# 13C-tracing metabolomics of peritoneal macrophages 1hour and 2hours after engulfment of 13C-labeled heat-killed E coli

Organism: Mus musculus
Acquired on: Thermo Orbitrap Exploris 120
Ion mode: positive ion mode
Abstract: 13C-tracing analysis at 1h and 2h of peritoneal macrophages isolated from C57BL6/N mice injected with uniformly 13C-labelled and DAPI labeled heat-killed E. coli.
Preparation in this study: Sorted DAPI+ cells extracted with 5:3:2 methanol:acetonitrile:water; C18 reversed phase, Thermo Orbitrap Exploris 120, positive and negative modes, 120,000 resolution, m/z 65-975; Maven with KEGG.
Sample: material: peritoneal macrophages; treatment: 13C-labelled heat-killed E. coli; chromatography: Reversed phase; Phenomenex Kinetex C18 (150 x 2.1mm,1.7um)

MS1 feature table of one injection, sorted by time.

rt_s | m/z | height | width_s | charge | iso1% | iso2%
169 | 820.623 | 6.4e4 | 34 | - | - | -
169 | 156.113 | 5.8e4 | 6 | - | - | -
169 | 99.092 | 5.3e5 | 2 | - | - | -
169 | 140.118 | 3.7e5 | 3 | - | - | -
169 | 330.246 | 3.5e5 | 3 | 1 | 19 | -
169 | 169.145 | 2.9e5 | 7 | - | - | -
169 | 98.072 | 2.6e5 | 2 | - | - | -
169 | 125.107 | 2.2e5 | 2 | - | - | -
169 | 101.108 | 2.2e5 | 2 | - | - | -
169 | 561.474 | 2.1e5 | 14 | - | - | -
169 | 70.065 | 2.0e5 | 1 | - | - | -
169 | 88.076 | 1.8e5 | 30 | - | - | -
169 | 103.087 | 1.7e5 | 4 | - | - | -
169 | 72.081 | 1.6e5 | 3 | - | - | -
169 | 138.066 | 1.6e5 | 14 | - | - | -
169 | 142.134 | 1.6e5 | 2 | - | - | -
169 | 119.082 | 1.2e5 | 3 | - | - | -
169 | 128.082 | 1.1e5 | 4 | - | - | -
169 | 127.087 | 9.7e4 | 4 | - | - | -
169 | 210.171 | 8.6e4 | 7 | - | - | -
169 | 183.160 | 8.1e4 | 10 | - | - | -
169 | 144.113 | 7.4e4 | 2 | - | - | -
169 | 117.066 | 7.2e4 | 3 | - | - | -
169 | 183.124 | 7.1e4 | 12 | - | - | -
169 | 168.149 | 7.0e4 | 4 | - | - | -
169 | 86.097 | 6.9e4 | 5 | - | - | -
169 | 115.123 | 6.8e4 | 6 | - | - | -
169 | 130.098 | 6.3e4 | 2 | - | - | -
169 | 127.123 | 6.2e4 | 7 | - | - | -
169 | 171.160 | 5.8e4 | 14 | - | - | -
169 | 156.077 | 5.8e4 | 11 | - | - | -
169 | 100.087 | 5.7e4 | 2 | - | - | -
169 | 142.991 | 5.7e4 | 40 | - | - | -
170 | 499.371 | 1.4e5 | 2 | 2 | 49 | -
170 | 501.849 | 1.1e5 | 2 | - | - | -
170 | 112.519 | 1.4e5 | 3 | - | - | -
170 | 195.160 | 6.5e4 | 7 | - | - | -
170 | 101.071 | 1.0e6 | 2 | - | - | -
170 | 101.035 | 5.3e5 | 4 | - | - | -
170 | 140.082 | 4.9e5 | 3 | - | - | -
170 | 122.071 | 4.8e5 | 3 | - | - | -
170 | 138.103 | 4.4e5 | 3 | - | - | -
170 | 136.087 | 3.8e5 | 3 | - | - | -
170 | 113.107 | 3.6e5 | 3 | - | - | -
170 | 115.050 | 2.1e5 | 4 | - | - | -
170 | 95.061 | 2.0e5 | 4 | - | - | -
170 | 150.103 | 2.0e5 | 5 | - | - | -
170 | 129.066 | 1.9e5 | 2 | - | - | -
170 | 131.082 | 1.9e5 | 2 | - | - | -
170 | 115.087 | 1.6e5 | 3 | - | - | -
170 | 86.079 | 1.5e5 | 3 | - | - | -
170 | 154.097 | 9.9e4 | 6 | - | - | -
170 | 134.071 | 7.4e4 | 5 | - | - | -
170 | 123.092 | 7.3e4 | 2 | - | - | -
170 | 121.064 | 7.2e4 | 8 | - | - | -
170 | 108.056 | 6.8e4 | 5 | - | - | -
170 | 158.092 | 5.3e4 | 2 | - | - | -
170 | 147.067 | 5.0e4 | 4 | - | - | -
170 | 109.076 | 1.9e5 | 4 | - | - | -
170 | 137.082 | 1.4e5 | 3 | - | - | -
170 | 479.836 | 1.1e5 | 1 | - | - | -
170 | 129.122 | 9.8e4 | 2 | - | - | -
170 | 130.134 | 8.7e4 | 8 | - | - | -
170 | 129.102 | 5.7e4 | 8 | - | - | -
170 | 86.060 | 4.8e4 | 15 | - | - | -
171 | 477.358 | 1.3e5 | 2 | 2 | 52 | -
171 | 705.591 | 1.1e5 | 2 | - | - | -
171 | 110.522 | 1.1e5 | 4 | - | - | -
171 | 283.282 | 9.2e5 | 2 | - | - | -
171 | 457.823 | 1.5e5 | 2 | - | - | -
171 | 562.478 | 5.0e4 | 5 | - | - | -
171 | 806.061 | 5.0e4 | 5 | - | - | -
171 | 112.520 | 1.7e5 | 4 | - | - | -
171 | 455.345 | 9.4e4 | 2 | - | - | -
172 | 133.033 | 4.9e4 | 9 | - | - | -
172 | 336.278 | 8.5e4 | 23 | - | - | -
172 | 572.419 | 5.0e4 | 2 | - | - | -
172 | 100.014 | 4.9e4 | 2 | - | - | -
173 | 689.560 | 1.8e5 | 28 | - | - | -
173 | 89.619 | 5.7e4 | 22 | - | - | -
173 | 97.076 | 1.1e6 | 1 | - | - | -
173 | 111.092 | 1.0e6 | 1 | - | - | -
173 | 153.113 | 9.8e5 | 1 | 1 | 7 | -
173 | 112.087 | 9.4e5 | 1 | - | - | -
173 | 101.071 | 8.5e5 | 1 | - | - | -
173 | 167.129 | 5.8e5 | 1 | 1 | 10 | -
173 | 151.098 | 5.8e5 | 1 | - | - | -
173 | 165.113 | 4.6e5 | 6 | - | - | -
173 | 99.092 | 4.4e5 | 1 | - | - | -
173 | 138.103 | 4.3e5 | 1 | - | - | -
173 | 155.129 | 4.0e5 | 8 | - | - | -
173 | 140.118 | 3.5e5 | 1 | - | - | -
173 | 152.118 | 2.8e5 | 6 | - | - | -
173 | 114.103 | 2.8e5 | 1 | - | - | -
173 | 194.140 | 2.4e5 | 6 | - | - | -
173 | 181.145 | 2.2e5 | 8 | - | - | -
173 | 125.107 | 2.1e5 | 1 | - | - | -
173 | 206.140 | 1.9e5 | 8 | - | - | -
173 | 154.134 | 1.8e5 | 2 | - | - | -
173 | 129.066 | 1.7e5 | 2 | - | - | -
